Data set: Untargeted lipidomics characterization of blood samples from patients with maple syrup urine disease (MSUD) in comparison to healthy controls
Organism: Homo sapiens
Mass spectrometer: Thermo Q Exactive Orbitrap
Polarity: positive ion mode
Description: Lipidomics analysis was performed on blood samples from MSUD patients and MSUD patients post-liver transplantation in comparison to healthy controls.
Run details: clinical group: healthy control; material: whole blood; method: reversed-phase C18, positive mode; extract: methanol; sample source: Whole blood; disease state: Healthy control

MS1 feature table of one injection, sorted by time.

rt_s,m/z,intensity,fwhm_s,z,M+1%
22,335.220,3.2e5,8,-,-
22,278.952,3.1e5,14,-,-
22,550.277,2.7e5,6,-,-
22,360.956,1.6e5,9,-,-
22,471.152,1.3e5,5,-,-
22,487.126,1.3e5,5,-,-
22,429.240,1.0e5,25,-,-
22,419.219,9.6e4,6,-,-
22,416.264,9.6e4,5,-,-
22,262.978,9.5e4,14,-,-
23,277.216,3.3e5,6,-,-
23,578.308,1.1e5,6,-,-
23,311.125,5.0e4,22,-,-
24,147.113,2.9e5,22,-,-
24,375.193,1.9e5,6,-,-
24,365.232,1.4e5,13,-,-
24,301.216,1.0e5,8,-,-
24,319.227,1.0e5,9,-,-
24,304.922,9.8e4,16,-,-
24,413.149,6.1e4,6,-,-
24,329.149,5.9e4,5,-,-
24,184.074,5.3e4,23,-,-
24,327.157,4.4e4,5,-,-
24,245.115,4.2e4,17,-,-
24,387.134,3.4e4,6,-,-
26,400.269,3.5e5,6,1,24
26,419.183,2.5e5,9,1,26
26,405.225,1.7e5,8,-,-
26,465.225,1.3e5,8,-,-
26,347.221,1.3e5,9,-,-
26,519.176,1.2e5,5,-,-
26,133.097,8.4e4,25,-,-
26,354.264,7.8e4,6,-,-
26,383.242,7.3e4,8,-,-
26,365.173,7.0e4,9,-,-
26,359.220,6.2e4,8,-,-
26,353.209,5.7e4,8,-,-
26,614.286,4.5e4,6,-,-
26,349.018,4.2e4,42,-,-
26,522.282,3.9e4,5,-,-
